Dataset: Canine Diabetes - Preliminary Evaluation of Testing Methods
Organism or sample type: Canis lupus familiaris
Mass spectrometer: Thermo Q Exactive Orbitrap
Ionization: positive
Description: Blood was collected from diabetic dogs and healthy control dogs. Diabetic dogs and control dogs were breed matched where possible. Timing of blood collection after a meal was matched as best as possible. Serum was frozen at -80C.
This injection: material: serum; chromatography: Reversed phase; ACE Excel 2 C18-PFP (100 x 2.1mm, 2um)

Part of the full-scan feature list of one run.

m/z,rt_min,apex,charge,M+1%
120.5363,1.81,4.9e5,-,-
232.0122,1.81,4.7e5,-,-
190.0818,1.81,4.5e5,-,-
214.0017,1.81,3.8e5,-,-
270.9998,1.81,3.6e5,-,-
132.0309,1.81,3.6e5,-,-
146.0415,1.81,3.4e5,-,-
230.0451,1.81,2.7e5,-,-
135.0356,1.81,2.5e5,-,-
169.5363,1.81,2.2e5,-,-
189.0866,1.81,1.9e5,-,-
185.0302,1.81,1.4e5,-,-
91.0178,1.81,1.4e5,-,-
253.1207,1.81,1.2e5,-,-
255.0282,1.81,1.2e5,-,-
252.9873,1.81,1.2e5,-,-
174.0133,1.81,1.0e5,-,-
242.1129,1.81,8.9e4,-,-
144.0409,1.81,8.2e4,-,-
190.0491,1.81,7.8e4,-,-
170.0320,1.81,7.5e4,-,-
283.9732,1.81,7.4e4,-,-
226.0792,1.82,3.8e5,-,-
180.0685,1.82,1.3e5,-,-
164.0735,1.82,1.1e5,-,-
151.0444,1.83,1.0e5,-,-
70.0651,1.83,9.5e4,-,-
139.5366,1.83,8.0e4,-,-
143.0812,1.83,7.4e4,-,-
129.0547,1.85,2.2e5,-,-
169.0462,1.85,1.2e5,-,-
122.5283,1.85,9.8e4,-,-
147.0649,1.85,9.1e4,-,-
213.9687,1.85,7.6e4,-,-
110.0600,1.86,2.5e5,-,-
195.9583,1.86,2.1e5,-,-
234.9461,1.86,9.5e4,-,-
163.9647,1.86,8.4e4,-,-
211.9306,1.86,7.5e4,-,-
115.0284,1.87,3.0e5,-,-
177.1230,1.87,1.9e5,-,-
138.0522,1.87,1.8e5,-,-
190.9529,1.87,9.0e4,-,-
150.0544,1.90,8.3e5,1,8
210.0603,1.90,3.0e5,-,-
129.0180,1.90,2.4e5,-,-
145.5125,1.90,2.3e5,-,-
147.0286,1.90,1.4e5,-,-
215.0156,1.90,1.3e5,-,-
216.0803,1.90,1.2e5,-,-
175.0233,1.90,1.0e5,-,-
134.0349,1.90,9.7e4,-,-
148.5226,1.90,8.9e4,-,-
172.0963,1.90,8.1e4,-,-
147.0760,1.92,2.4e5,-,-
172.9425,1.92,2.0e5,-,-
170.0479,1.93,1.4e5,-,-
135.0108,1.93,1.2e5,-,-
125.5063,1.93,1.2e5,-,-
247.1281,1.93,9.0e4,-,-
134.5116,1.93,7.5e4,-,-
158.1174,1.96,9.5e4,-,-
175.1074,1.97,3.9e5,-,-
203.1749,1.97,9.9e4,-,-
109.0759,1.99,5.8e5,1,7
156.0783,1.99,9.9e4,-,-
144.9998,1.99,7.6e4,-,-
138.0427,2.00,6.6e5,-,-
273.0836,2.00,5.1e5,-,-
177.0629,2.00,2.4e5,-,-
126.5237,2.00,2.3e5,-,-
220.9976,2.00,2.2e5,-,-
183.0509,2.00,2.0e5,-,-
117.5186,2.00,1.4e5,-,-
146.9372,2.00,1.3e5,-,-
168.0874,2.00,8.9e4,-,-
236.9700,2.00,8.5e4,-,-
160.0242,2.00,8.1e4,-,-
175.0015,2.01,3.7e5,-,-
109.5204,2.01,2.4e5,-,-
270.1176,2.01,1.3e5,-,-
121.0281,2.01,1.1e5,-,-
100.5152,2.01,9.0e4,-,-
166.5358,2.01,8.8e4,-,-
197.9844,2.01,8.7e4,-,-
125.0205,2.01,8.1e4,-,-
100.9315,2.02,9.8e4,-,-
152.0703,2.04,7.0e5,1,7
139.0424,2.05,2.1e5,-,-
156.0689,2.05,2.0e5,-,-
127.5220,2.05,1.3e5,-,-
118.5168,2.05,1.1e5,-,-
139.0752,2.05,9.6e4,-,-
161.0239,2.06,5.8e5,-,-
131.0814,2.06,3.2e5,-,-
121.0318,2.06,2.2e5,-,-
153.0630,2.08,7.5e4,-,-
192.0684,2.09,7.9e4,-,-
189.0066,2.11,6.9e5,-,-
113.0309,2.11,6.9e5,-,-
